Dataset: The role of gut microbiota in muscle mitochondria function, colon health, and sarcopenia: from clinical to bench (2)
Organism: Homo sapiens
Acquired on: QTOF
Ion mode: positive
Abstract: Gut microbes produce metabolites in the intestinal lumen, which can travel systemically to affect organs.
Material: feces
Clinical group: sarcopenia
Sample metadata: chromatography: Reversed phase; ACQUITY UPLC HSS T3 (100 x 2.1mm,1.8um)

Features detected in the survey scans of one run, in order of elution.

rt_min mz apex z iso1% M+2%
4.55 130.159 3.6e2 - - -
4.55 739.450 3.2e2 - - -
4.55 249.148 2.8e2 - - -
4.55 141.040 2.7e2 - - -
4.55 85.065 2.6e2 - - -
4.55 240.988 2.5e2 - - -
4.55 221.115 5.4e2 - - -
4.55 828.976 5.3e2 2 65 -
4.55 81.070 4.5e2 - - -
4.55 755.781 3.8e2 - - -
4.55 225.148 3.7e2 - - -
4.55 197.117 3.7e2 - - -
4.55 123.081 3.5e2 - - -
4.55 311.146 2.9e2 - - -
4.56 253.142 8.1e2 - - -
4.56 367.209 5.3e2 - - -
4.56 227.127 4.6e2 - - -
4.56 199.133 4.4e2 - - -
4.56 309.167 4.1e2 - - -
4.56 265.141 4.1e2 - - -
4.56 99.044 4.0e2 - - -
4.56 277.141 3.8e2 - - -
4.56 263.125 3.2e2 - - -
4.57 316.154 1.2e3 1 29 -
4.57 314.139 9.0e2 - - -
4.57 407.181 7.9e2 - - -
4.57 408.166 5.0e2 - - -
4.57 337.162 4.3e2 - - -
4.57 237.110 3.8e2 - - -
4.57 95.049 3.4e2 - - -
4.57 269.137 2.4e2 - - -
4.58 371.158 9.2e2 - - -
4.58 349.176 8.2e2 - - -
4.58 373.173 8.0e2 - - -
4.58 336.120 5.0e2 - - -
4.58 213.149 4.6e2 - - -
4.58 95.086 4.0e2 - - -
4.58 197.153 3.7e2 - - -
4.58 849.011 2.4e2 - - -
4.59 224.092 1.0e3 - - -
4.59 235.132 6.3e2 - - -
4.59 355.126 4.1e2 - - -
4.59 333.144 3.9e2 - - -
4.59 305.184 3.8e2 - - -
4.60 301.118 7.4e2 - - -
4.60 307.153 4.7e2 - - -
4.60 255.159 4.7e2 - - -
4.61 357.118 6.3e2 - - -
4.61 194.081 4.2e2 - - -
4.62 151.096 1.2e3 - - -
4.62 245.115 7.2e2 - - -
4.62 224.186 6.6e2 - - -
4.62 133.086 6.3e2 - - -
4.62 339.178 4.5e2 - - -
4.62 325.199 3.1e2 - - -
4.63 420.228 7.9e2 - - -
4.63 332.206 4.5e2 - - -
4.64 246.185 3.6e2 - - -
4.64 179.107 3.2e2 - - -
4.64 100.077 3.1e2 - - -
4.64 197.154 2.7e2 - - -
4.65 365.194 5.1e2 - - -
4.65 319.128 4.7e2 - - -
4.65 338.967 4.7e2 - - -
4.65 267.158 4.7e2 - - -
4.65 253.191 4.0e2 - - -
4.65 363.178 3.8e2 - - -
4.65 159.991 3.4e2 - - -
4.65 107.967 2.8e2 - - -
4.65 323.184 4.7e2 - - -
4.65 307.190 3.6e2 - - -
4.65 127.075 3.3e2 - - -
4.65 240.987 2.5e2 - - -
4.66 369.202 6.8e2 - - -
4.66 251.163 4.9e2 - - -
4.66 200.128 4.3e2 - - -
4.66 391.183 4.3e2 - - -
4.66 130.159 3.1e2 - - -
4.67 408.164 6.5e2 - - -
4.67 317.175 6.0e2 - - -
4.67 335.159 5.2e2 - - -
4.69 155.047 7.4e2 - - -
4.70 316.144 5.0e2 - - -
4.71 629.265 5.9e2 - - -
4.71 637.294 2.7e2 - - -
4.72 317.152 3.5e2 - - -
4.73 633.296 1.0e3 1 36 -
4.74 357.142 5.8e2 - - -
4.75 303.134 8.1e2 - - -
4.75 341.147 7.6e2 - - -
4.75 335.159 4.9e2 - - -
4.80 353.206 4.8e2 - - -
4.80 359.132 4.9e2 - - -
4.85 297.168 2.9e2 - - -
4.85 261.101 4.2e2 - - -
4.86 212.129 3.5e2 - - -
4.86 251.124 3.3e2 - - -
4.86 127.075 3.2e2 - - -
4.87 258.145 3.6e2 - - -
4.87 337.161 2.6e2 - - -
4.89 296.150 5.4e2 - - -
4.89 318.131 4.8e2 - - -
4.89 278.139 3.7e2 - - -
4.89 357.178 1.1e3 - - -
4.91 263.127 6.4e2 - - -
4.91 345.096 5.1e2 - - -
4.91 80.948 3.0e2 - - -
4.92 321.131 5.9e2 - - -
4.93 351.191 1.3e3 - - -
4.93 301.154 9.1e2 - - -
4.93 232.094 9.0e2 - - -
4.93 373.173 5.2e2 - - -
4.94 209.105 1.1e3 - - -
4.94 403.163 6.3e2 - - -
4.94 240.123 6.0e2 - - -
4.95 255.066 5.4e2 - - -
4.95 481.278 4.9e2 - - -
4.95 445.257 4.1e2 - - -
4.96 503.261 9.5e2 - - -
4.96 498.305 7.8e2 - - -
4.96 354.071 3.4e2 - - -
4.97 611.341 4.5e2 - - -
4.97 609.326 4.1e2 - - -
4.97 467.299 3.4e2 - - -
4.98 447.273 3.7e2 - - -
4.98 607.310 2.4e2 - - -
4.99 505.276 9.7e2 - - -
4.99 500.321 6.2e2 - - -
4.99 253.180 3.1e2 - - -
4.99 340.176 3.0e2 - - -
4.99 239.126 3.3e2 - - -
4.99 102.969 2.6e2 - - -
5.00 107.967 3.4e2 - - -
5.00 339.179 3.3e2 - - -
5.01 277.141 3.5e2 - - -
5.01 199.133 3.3e2 - - -
5.01 240.987 2.7e2 - - -
5.02 473.251 7.5e2 - - -
5.02 291.158 2.4e2 - - -
5.03 255.159 5.4e2 - - -
5.03 193.122 4.2e2 - - -
5.03 223.133 3.1e2 - - -
5.04 195.138 9.7e2 - - -
5.04 253.142 6.3e2 - - -
5.04 113.060 5.0e2 - - -
5.04 207.138 3.3e2 - - -
5.04 265.141 7.2e2 - - -
5.04 247.133 6.6e2 - - -
5.04 396.271 6.5e2 - - -
5.04 269.137 2.6e2 - - -
5.05 622.330 4.8e2 - - -
5.06 307.151 4.2e2 - - -
5.06 293.136 3.7e2 - - -
5.06 653.353 3.3e2 - - -
5.06 332.206 3.0e2 - - -
5.06 385.292 2.7e2 - - -
5.07 983.529 1.1e3 1 46 -
5.07 445.257 3.2e2 - - -
5.08 333.181 9.5e2 - - -
5.08 655.368 8.2e2 1 37 -
5.08 387.188 4.7e2 - - -
5.08 269.174 3.2e2 - - -
5.09 297.168 3.2e2 - - -
5.09 221.115 3.9e2 - - -
5.09 337.162 3.7e2 - - -
5.09 545.310 3.2e2 - - -
5.09 293.173 2.5e2 - - -
5.10 307.189 6.7e2 - - -
5.10 99.044 4.4e2 - - -
5.10 381.310 4.1e2 - - -
5.11 309.205 8.5e2 - - -
5.11 342.227 5.4e2 - - -
5.11 426.275 4.6e2 - - -
5.12 353.206 1.2e3 - - -
5.12 547.326 6.1e2 - - -
5.12 363.177 3.4e2 - - -
5.14 114.064 8.8e2 - - -
5.14 480.294 8.1e2 - - -
5.14 242.129 7.0e2 - - -
5.14 485.251 6.6e2 - - -
5.14 82.998 4.3e2 - - -
5.14 98.070 9.0e2 - - -
5.14 345.051 7.4e2 - - -
5.15 589.330 9.4e2 - - -
5.15 567.350 5.1e2 - - -
5.15 163.042 4.6e2 - - -
5.15 175.028 2.6e2 - - -
5.16 347.160 7.6e2 - - -
5.16 259.097 6.9e2 - - -
5.16 505.255 6.6e2 - - -
5.17 484.325 5.5e2 - - -
5.17 295.152 5.4e2 - - -
5.17 153.127 3.8e2 - - -
5.17 319.164 3.0e2 - - -
5.18 347.182 5.7e2 - - -
5.18 321.168 5.2e2 - - -
5.18 609.362 3.7e2 - - -
5.18 381.187 3.7e2 - - -
5.19 225.148 8.3e2 - - -
5.19 339.178 4.2e2 - - -
